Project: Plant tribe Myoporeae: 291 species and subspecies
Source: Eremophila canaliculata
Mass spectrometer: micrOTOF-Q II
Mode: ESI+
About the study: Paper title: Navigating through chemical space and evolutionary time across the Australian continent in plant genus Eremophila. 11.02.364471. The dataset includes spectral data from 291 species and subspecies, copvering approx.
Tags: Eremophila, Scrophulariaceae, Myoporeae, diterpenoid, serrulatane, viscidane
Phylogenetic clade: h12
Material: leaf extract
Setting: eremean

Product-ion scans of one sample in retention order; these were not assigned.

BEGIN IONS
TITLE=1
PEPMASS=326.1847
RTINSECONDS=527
101.0612 4
109.1052 3
137.0613 12
151.0773 3
158.9890 3
159.0785 5
161.1420 3
163.0379 14
163.0720 11
165.0887 4
177.0910 100
178.0917 7
191.1042 9
231.1427 7
237.1190 3
255.1362 7
273.1476 12
291.1719 6
END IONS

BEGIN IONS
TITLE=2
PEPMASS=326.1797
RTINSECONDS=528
101.0600 4
107.0816 4
137.0563 11
149.0928 5
151.0727 6
159.0801 11
163.0377 10
163.0736 13
177.0908 100
178.0946 10
189.0901 5
191.1025 8
231.1400 8
255.1403 5
256.1514 5
273.1480 12
274.1493 4
291.1647 13
END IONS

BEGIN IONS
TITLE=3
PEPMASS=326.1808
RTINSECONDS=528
101.0610 6
105.0649 4
131.0802 5
137.0578 17
151.0754 7
159.0821 8
163.0400 24
163.0720 24
175.0757 6
177.0909 100
178.0942 17
189.0936 6
191.1067 5
231.1351 5
255.1400 6
256.1976 5
273.1389 11
291.1605 8
END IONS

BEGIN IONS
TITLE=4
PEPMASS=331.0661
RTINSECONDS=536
121.0671 10
189.0917 18
215.1046 12
223.1133 13
241.1242 20
242.0614 16
260.1491 13
270.0498 59
270.1050 22
271.0461 12
271.0964 13
297.1740 14
298.0445 100
298.1386 12
299.0536 21
315.0461 20
316.0554 88
317.0637 26
END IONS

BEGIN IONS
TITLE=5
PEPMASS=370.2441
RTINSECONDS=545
69.0690 14
99.0796 10
109.0984 13
127.1099 14
137.0609 25
163.0737 7
177.0911 100
178.0961 8
189.0888 16
191.1082 30
192.1180 9
213.1238 10
219.1461 14
223.1468 8
229.1228 8
231.1384 13
299.2069 14
317.2114 19
END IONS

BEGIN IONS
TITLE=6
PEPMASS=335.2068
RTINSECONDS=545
69.0687 14
127.1137 9
137.0607 29
157.0626 9
159.0797 12
163.0765 10
171.0776 10
175.0770 11
177.0906 100
178.0995 13
185.0937 9
189.0920 30
191.1092 19
213.1241 16
215.1039 16
229.1227 18
231.1395 19
243.1367 12
END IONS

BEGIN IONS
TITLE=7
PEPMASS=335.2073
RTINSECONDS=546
137.0598 35
157.0629 8
159.0791 13
163.0757 21
171.0813 11
175.0742 10
177.0907 100
178.0910 14
187.0774 9
189.0906 18
191.1073 18
192.1072 9
201.0877 7
203.1065 7
213.1300 14
219.1402 10
231.1380 18
243.1364 9
END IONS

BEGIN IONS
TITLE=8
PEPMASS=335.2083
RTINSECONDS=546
69.0677 9
99.0815 8
109.1009 8
127.1083 8
137.0591 33
157.0643 10
159.0794 22
163.0747 16
171.0855 12
175.0759 13
177.0908 100
178.0935 14
189.0903 21
191.1040 31
201.0923 10
213.1280 17
215.1052 10
231.1385 22
END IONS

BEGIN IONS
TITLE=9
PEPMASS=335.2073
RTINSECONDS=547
69.0695 12
137.0587 39
151.0737 15
157.0677 9
159.0809 14
163.0785 11
171.0785 13
173.0959 6
175.0721 8
177.0909 100
178.0955 10
187.0748 7
189.0916 25
191.1090 20
213.1241 16
219.1367 7
229.1254 6
231.1365 18
END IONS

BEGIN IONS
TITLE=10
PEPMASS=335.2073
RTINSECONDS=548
69.0701 7
99.0805 6
127.1132 5
137.0585 30
157.0615 7
159.0824 14
163.0744 7
171.0836 10
175.0740 7
177.0919 100
178.0941 14
189.0892 15
191.1055 20
201.0956 6
213.1281 15
215.1061 9
229.1189 7
231.1391 19
END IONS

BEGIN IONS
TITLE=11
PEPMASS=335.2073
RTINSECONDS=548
109.1001 6
127.1101 7
131.0847 6
137.0596 25
157.0682 8
159.0826 15
163.0759 12
175.0770 8
177.0919 100
178.0942 9
189.0886 25
191.1074 17
201.0910 7
211.1117 6
213.1276 10
215.1071 8
231.1377 13
243.1397 6
END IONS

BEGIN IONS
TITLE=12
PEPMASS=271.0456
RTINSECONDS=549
105.0726 52
111.0440 100
113.0728 38
119.0483 40
121.0291 58
121.0979 53
147.1220 45
153.0200 50
185.1405 42
201.0887 43
243.1246 41
END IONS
